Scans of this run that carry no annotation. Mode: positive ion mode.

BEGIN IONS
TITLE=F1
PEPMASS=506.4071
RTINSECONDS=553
104.109 595
119.086 98
132.102 206
133.104 164
147.118 85
159.118 92
163.146 142
165.089 86
192.046 206
205.126 86
259.160 95
277.214 121
503.324 88
506.405 999
END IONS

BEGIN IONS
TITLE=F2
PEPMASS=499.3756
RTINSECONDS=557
125.091 59
165.092 92
187.145 70
193.151 52
259.172 62
313.177 73
330.250 61
337.273 78
385.308 65
415.317 87
416.315 57
469.364 92
497.362 136
499.377 999
END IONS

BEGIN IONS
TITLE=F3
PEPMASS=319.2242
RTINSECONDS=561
105.069 174
107.086 195
119.082 144
131.046 290
131.088 166
133.101 208
137.060 999
145.065 180
145.103 191
151.111 299
163.073 316
202.095 142
259.153 148
265.186 178
END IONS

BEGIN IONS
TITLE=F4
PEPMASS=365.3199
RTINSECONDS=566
145.100 246
155.084 291
169.101 394
170.108 626
171.116 396
196.127 259
210.141 243
211.150 999
212.152 234
237.160 323
252.189 333
283.239 474
309.257 326
365.320 450
END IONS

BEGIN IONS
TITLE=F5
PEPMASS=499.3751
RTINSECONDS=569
119.081 58
137.098 61
161.135 55
168.101 51
219.150 58
277.178 57
388.233 54
469.365 147
470.362 76
481.318 54
496.346 53
497.342 130
497.364 130
499.375 999
END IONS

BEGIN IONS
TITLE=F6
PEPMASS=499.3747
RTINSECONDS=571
149.134 59
169.097 60
181.123 59
237.139 63
309.180 57
321.274 61
329.242 57
347.254 102
387.309 56
469.360 96
470.374 60
483.340 60
497.359 297
499.375 999
END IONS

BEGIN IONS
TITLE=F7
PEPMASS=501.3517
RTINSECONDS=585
107.087 105
159.092 49
161.095 61
180.094 50
215.136 59
215.177 57
227.145 46
335.252 50
347.249 59
483.332 73
484.345 43
498.358 70
499.362 429
501.355 999
END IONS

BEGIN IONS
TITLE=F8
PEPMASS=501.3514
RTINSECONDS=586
121.099 95
163.071 73
189.163 69
191.104 88
203.196 88
308.993 72
335.253 125
353.256 78
469.373 84
481.322 93
498.353 216
499.368 760
499.449 143
501.355 999
END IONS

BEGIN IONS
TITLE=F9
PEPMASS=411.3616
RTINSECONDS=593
109.101 98
123.044 79
123.078 73
135.083 100
149.096 444
151.074 999
155.067 140
173.100 75
177.091 127
191.105 197
192.111 99
205.120 105
219.141 79
363.210 82
END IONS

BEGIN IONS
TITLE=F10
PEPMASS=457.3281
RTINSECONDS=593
119.086 277
133.101 233
137.095 327
146.106 200
149.097 510
159.117 315
165.092 999
167.148 235
173.128 313
201.158 283
203.180 290
439.348 216
455.312 306
457.325 904
END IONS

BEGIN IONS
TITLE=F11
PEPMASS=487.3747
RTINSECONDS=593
133.102 72
165.095 80
180.094 58
187.147 103
192.058 57
201.176 61
211.137 79
321.280 72
323.252 71
333.154 62
401.264 58
485.284 140
485.358 207
487.373 999
END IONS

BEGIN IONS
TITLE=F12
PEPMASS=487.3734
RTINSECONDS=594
153.086 69
159.115 163
161.127 73
167.018 61
177.163 115
243.207 63
260.171 59
275.196 63
321.261 116
467.313 67
485.282 81
485.319 135
485.359 194
487.373 999
END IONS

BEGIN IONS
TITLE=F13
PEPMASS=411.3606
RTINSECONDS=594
115.056 151
131.089 136
135.082 159
149.094 842
150.099 158
151.075 999
175.067 134
189.092 155
190.082 142
191.103 595
205.120 225
271.204 135
345.207 144
363.206 146
END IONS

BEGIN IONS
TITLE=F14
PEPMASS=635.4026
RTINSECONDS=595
147.041 64
151.110 88
226.063 77
315.167 999
316.170 252
317.174 75
317.201 97
321.242 300
322.244 143
327.236 100
335.122 83
497.295 119
633.389 63
635.401 144
END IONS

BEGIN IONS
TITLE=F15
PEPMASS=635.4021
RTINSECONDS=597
146.093 54
147.042 89
151.111 142
313.153 55
315.167 999
316.173 187
317.175 58
321.240 530
322.247 190
335.117 68
383.228 76
497.300 86
498.304 59
635.404 214
END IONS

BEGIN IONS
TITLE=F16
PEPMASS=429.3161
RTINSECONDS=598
93.073 36
121.101 36
145.100 50
149.096 999
150.097 102
151.074 107
161.132 42
189.125 47
191.104 36
253.195 64
271.202 42
287.198 68
343.148 37
429.310 88
END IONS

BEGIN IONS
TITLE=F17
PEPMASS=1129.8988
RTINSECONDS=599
149.132 28
163.147 28
177.163 27
195.137 31
209.153 29
245.226 27
249.184 28
263.200 29
323.273 43
341.284 120
342.287 40
359.297 999
360.298 212
361.301 29
END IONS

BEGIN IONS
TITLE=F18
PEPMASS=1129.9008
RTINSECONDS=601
149.132 32
163.148 32
177.164 28
195.137 35
209.154 28
245.226 31
249.185 33
263.200 34
323.273 46
341.284 127
342.287 40
359.297 999
360.298 227
361.300 29
END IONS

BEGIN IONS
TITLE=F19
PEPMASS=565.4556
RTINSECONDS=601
135.116 258
149.132 219
163.146 256
177.163 123
181.122 120
195.136 247
205.156 122
209.153 123
249.186 147
323.275 196
324.275 120
341.282 234
359.294 999
360.298 360
END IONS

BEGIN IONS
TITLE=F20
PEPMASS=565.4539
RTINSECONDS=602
107.085 122
135.116 338
149.132 348
163.148 178
177.163 162
195.137 263
217.194 120
245.224 148
249.183 209
263.200 169
323.272 209
341.283 221
359.294 999
360.296 413
END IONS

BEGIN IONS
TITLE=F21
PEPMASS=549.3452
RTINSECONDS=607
180.102 165
229.169 39
257.164 999
258.167 215
259.169 27
END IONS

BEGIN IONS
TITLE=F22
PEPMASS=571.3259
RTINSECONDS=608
140.067 98
147.079 73
148.073 158
202.083 999
203.087 151
279.152 189
301.139 92
315.167 634
316.170 272
319.234 89
327.168 309
569.274 93
569.334 101
571.324 193
END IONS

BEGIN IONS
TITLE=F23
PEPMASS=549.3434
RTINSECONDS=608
180.100 163
181.104 36
229.170 54
257.164 999
258.166 214
259.171 35
547.356 20
END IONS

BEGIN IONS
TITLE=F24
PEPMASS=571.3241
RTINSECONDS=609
148.073 375
149.020 215
202.082 999
247.197 160
259.127 207
285.233 170
291.224 182
301.144 177
315.168 868
316.167 224
327.167 559
569.287 190
569.350 207
571.331 333
END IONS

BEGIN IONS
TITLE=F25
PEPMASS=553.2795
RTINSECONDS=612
133.086 37
257.163 51
258.167 46
259.163 40
301.151 40
343.193 39
413.208 46
451.206 36
473.349 51
474.334 42
509.254 103
525.291 63
551.349 223
553.279 999
END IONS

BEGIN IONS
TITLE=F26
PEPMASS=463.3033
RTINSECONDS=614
97.099 46
109.103 51
135.115 69
145.108 51
147.082 54
149.095 528
150.097 62
151.074 136
162.140 55
165.089 73
189.130 70
191.103 53
338.164 46
463.301 999
END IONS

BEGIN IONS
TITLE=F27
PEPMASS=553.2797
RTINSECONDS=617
180.106 49
257.161 59
258.169 81
417.252 43
465.228 68
466.229 66
481.260 69
509.253 87
510.245 45
525.284 144
535.286 47
550.384 47
551.366 108
553.280 999
END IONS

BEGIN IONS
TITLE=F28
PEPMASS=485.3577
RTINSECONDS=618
121.104 141
133.098 92
149.128 97
160.123 84
173.130 143
175.153 94
187.146 271
188.151 126
191.178 175
192.183 97
215.179 91
233.152 186
483.339 189
485.358 999
END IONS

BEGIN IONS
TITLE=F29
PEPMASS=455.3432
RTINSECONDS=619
107.085 25
109.101 22
121.103 30
137.095 108
137.131 22
147.119 41
149.132 25
161.132 38
163.151 53
165.090 999
175.148 30
189.163 27
203.175 31
215.175 30
END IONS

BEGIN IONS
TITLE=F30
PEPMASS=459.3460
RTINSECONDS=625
137.095 52
165.090 999
166.093 129
457.327 166
END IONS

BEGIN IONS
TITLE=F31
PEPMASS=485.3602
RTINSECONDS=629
171.116 29
173.124 29
186.062 32
188.073 32
233.149 31
235.178 30
287.197 28
321.274 124
322.279 49
357.234 34
375.245 30
401.185 28
482.357 37
485.361 999
END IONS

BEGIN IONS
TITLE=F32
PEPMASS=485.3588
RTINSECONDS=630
137.058 33
163.076 32
165.090 36
189.073 38
189.122 39
247.168 34
275.132 37
321.277 253
322.282 38
339.221 64
423.334 34
482.369 42
483.352 62
485.359 999
END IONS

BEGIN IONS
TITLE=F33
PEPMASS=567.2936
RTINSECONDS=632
147.110 14
166.090 14
339.224 12
364.905 16
479.249 21
507.278 17
508.284 55
509.281 13
537.251 12
538.255 11
550.261 12
553.275 12
564.416 11
567.297 999
END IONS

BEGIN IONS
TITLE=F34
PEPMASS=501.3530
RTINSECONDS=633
189.163 43
203.076 33
225.181 40
261.140 32
279.157 72
327.224 31
335.255 34
336.254 34
357.231 41
416.330 30
481.327 94
498.320 68
499.349 266
501.355 999
END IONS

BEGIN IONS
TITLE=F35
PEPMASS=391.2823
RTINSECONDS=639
109.064 80
137.059 999
138.062 99
159.081 33
161.096 49
163.075 171
165.091 56
175.108 35
177.090 593
178.094 86
191.105 245
192.107 38
205.120 66
373.275 36
END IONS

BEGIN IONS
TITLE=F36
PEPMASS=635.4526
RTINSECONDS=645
321.239 279
335.115 78
335.259 135
337.206 573
337.266 89
338.205 126
339.211 82
355.215 999
356.218 231
373.223 550
375.233 83
633.415 110
633.435 98
635.449 359
END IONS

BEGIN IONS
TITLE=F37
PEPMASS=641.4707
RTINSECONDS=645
147.117 50
169.124 48
236.160 118
299.253 67
321.236 183
342.207 54
343.219 999
344.222 245
345.233 220
349.272 461
350.276 119
359.214 58
361.238 57
564.278 78
END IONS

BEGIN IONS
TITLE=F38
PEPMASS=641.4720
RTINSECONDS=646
202.084 52
236.161 120
237.112 47
299.248 71
321.241 227
322.244 66
341.205 72
343.221 999
344.223 297
345.234 90
349.272 421
350.228 51
350.275 138
639.260 99
END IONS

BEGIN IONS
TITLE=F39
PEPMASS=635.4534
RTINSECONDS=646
321.236 252
322.238 116
335.122 84
337.206 555
338.211 115
339.193 88
339.207 120
355.214 999
356.216 278
373.223 490
374.231 114
564.269 106
633.404 173
635.455 319
END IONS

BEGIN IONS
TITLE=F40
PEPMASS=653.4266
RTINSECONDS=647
215.056 508
271.081 525
321.237 354
353.179 228
355.179 492
370.184 348
371.185 999
372.189 221
373.189 982
375.189 252
389.195 203
391.199 340
651.422 263
653.431 258
END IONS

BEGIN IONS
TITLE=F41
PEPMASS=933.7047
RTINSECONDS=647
337.205 87
344.229 30
355.215 297
356.212 72
373.223 161
374.224 37
485.357 65
635.300 36
635.363 42
635.455 999
635.573 41
636.458 495
637.466 128
638.470 42
END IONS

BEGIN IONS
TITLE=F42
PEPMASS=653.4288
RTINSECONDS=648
215.055 382
271.083 251
289.094 208
291.084 208
299.110 252
321.238 356
353.170 343
355.180 499
370.188 237
371.187 999
372.191 488
373.189 717
375.186 339
653.421 478
END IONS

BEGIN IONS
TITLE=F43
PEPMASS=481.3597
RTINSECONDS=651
122.109 130
135.072 118
135.111 181
149.094 141
162.106 122
163.149 125
165.089 999
166.093 132
191.136 138
205.121 160
223.167 135
241.199 154
355.213 186
481.361 399
END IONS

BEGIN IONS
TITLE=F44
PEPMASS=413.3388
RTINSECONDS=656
95.087 249
146.069 188
151.073 999
177.089 243
188.065 243
189.119 223
191.103 653
198.130 221
201.123 206
202.101 210
205.122 376
217.123 291
219.139 232
355.207 277
END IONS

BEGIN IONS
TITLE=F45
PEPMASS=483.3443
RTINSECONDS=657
135.114 97
162.132 139
165.088 130
166.091 118
177.157 95
235.162 108
283.181 132
300.149 99
319.260 206
320.265 128
321.273 245
329.251 112
481.356 164
483.346 999
END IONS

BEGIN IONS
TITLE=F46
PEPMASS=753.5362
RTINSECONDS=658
151.075 52
165.095 93
328.153 74
415.240 53
425.331 55
426.337 71
457.329 54
592.435 999
593.435 419
594.433 115
610.443 189
611.438 117
717.508 85
718.520 70
END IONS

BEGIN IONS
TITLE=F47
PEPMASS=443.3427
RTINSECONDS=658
95.085 74
109.100 82
147.116 101
149.100 120
151.076 75
153.094 120
165.089 999
166.093 187
177.162 144
189.162 198
203.179 125
229.193 83
355.213 76
443.336 586
END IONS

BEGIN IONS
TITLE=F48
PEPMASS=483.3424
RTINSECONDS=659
135.113 117
139.108 103
165.089 190
177.158 135
189.167 124
243.176 112
306.211 105
319.256 472
320.261 157
321.276 210
329.247 98
337.254 116
481.369 258
483.342 999
END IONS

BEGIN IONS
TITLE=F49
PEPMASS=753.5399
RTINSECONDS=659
165.090 148
178.089 67
217.121 60
328.154 71
425.346 120
532.402 68
592.433 999
592.526 63
593.434 590
594.441 101
610.447 256
611.450 104
612.443 62
717.521 121
END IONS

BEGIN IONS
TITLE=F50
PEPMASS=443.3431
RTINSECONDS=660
119.083 95
135.081 97
137.094 104
151.073 129
159.117 81
165.090 999
166.092 226
177.166 100
189.130 74
189.165 100
203.176 101
205.116 146
341.235 88
397.338 76
END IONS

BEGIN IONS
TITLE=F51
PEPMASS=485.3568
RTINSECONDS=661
91.007 197
135.080 257
151.085 207
171.090 218
173.144 210
202.162 199
204.179 215
236.221 199
320.256 278
322.282 207
365.254 199
377.196 236
428.294 231
483.338 999
END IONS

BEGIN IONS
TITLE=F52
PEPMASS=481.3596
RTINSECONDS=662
130.058 332
161.134 437
165.089 999
186.129 382
203.104 411
222.148 336
319.248 579
320.263 403
321.270 562
323.259 348
442.317 348
479.319 562
479.356 395
481.363 739
END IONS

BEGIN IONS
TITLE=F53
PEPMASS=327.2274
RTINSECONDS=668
53.048 116
98.109 96
108.043 108
109.101 99
153.021 113
177.169 108
225.100 110
229.108 112
235.119 99
268.140 107
284.079 102
285.271 110
308.285 107
327.228 999
END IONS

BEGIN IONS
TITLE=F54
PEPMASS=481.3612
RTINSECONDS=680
109.100 134
137.097 132
163.075 165
165.088 999
179.070 141
189.160 135
203.100 175
229.194 133
231.129 118
299.241 119
372.269 127
427.347 180
479.348 205
481.359 744
END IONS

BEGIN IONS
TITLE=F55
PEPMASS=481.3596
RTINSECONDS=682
133.092 130
145.102 133
147.114 250
163.148 211
165.089 895
166.090 228
193.122 177
203.110 172
205.126 157
245.154 147
357.268 147
461.415 211
479.343 307
481.361 999
END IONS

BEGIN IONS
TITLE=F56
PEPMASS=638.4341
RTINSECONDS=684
112.032 73
154.048 67
182.041 491
183.053 63
226.061 95
289.284 57
323.236 59
327.226 87
336.257 64
337.262 69
341.187 67
440.756 61
507.383 65
638.434 999
END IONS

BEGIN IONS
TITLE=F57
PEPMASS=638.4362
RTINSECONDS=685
148.038 64
165.089 60
182.040 426
253.100 63
289.217 65
331.215 66
335.252 62
336.255 76
351.245 59
391.252 62
507.379 65
508.382 83
620.452 59
638.436 999
END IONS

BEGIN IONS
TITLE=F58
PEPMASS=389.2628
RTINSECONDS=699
133.031 67
133.105 79
135.082 75
145.095 67
163.161 81
173.133 73
179.012 84
199.233 68
214.128 69
217.064 71
223.067 70
281.070 83
327.169 76
389.262 999
END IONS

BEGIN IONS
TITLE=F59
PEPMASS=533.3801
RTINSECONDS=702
177.031 224
180.101 254
243.172 232
279.233 299
309.199 272
311.214 222
319.224 286
457.333 243
482.318 251
482.825 222
509.290 553
531.361 369
531.422 248
533.380 999
END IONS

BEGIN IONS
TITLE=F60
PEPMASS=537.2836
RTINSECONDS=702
159.038 49
187.059 47
317.171 99
435.248 47
436.266 48
437.266 142
438.267 47
449.224 40
508.242 122
509.289 421
510.287 191
522.255 47
523.262 39
537.284 999
END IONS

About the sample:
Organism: Homo sapiens
MS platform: maXis
Study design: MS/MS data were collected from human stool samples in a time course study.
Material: stool
Method: maXis instrument, MS/MS
Data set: Human Stool Study from Human Stool
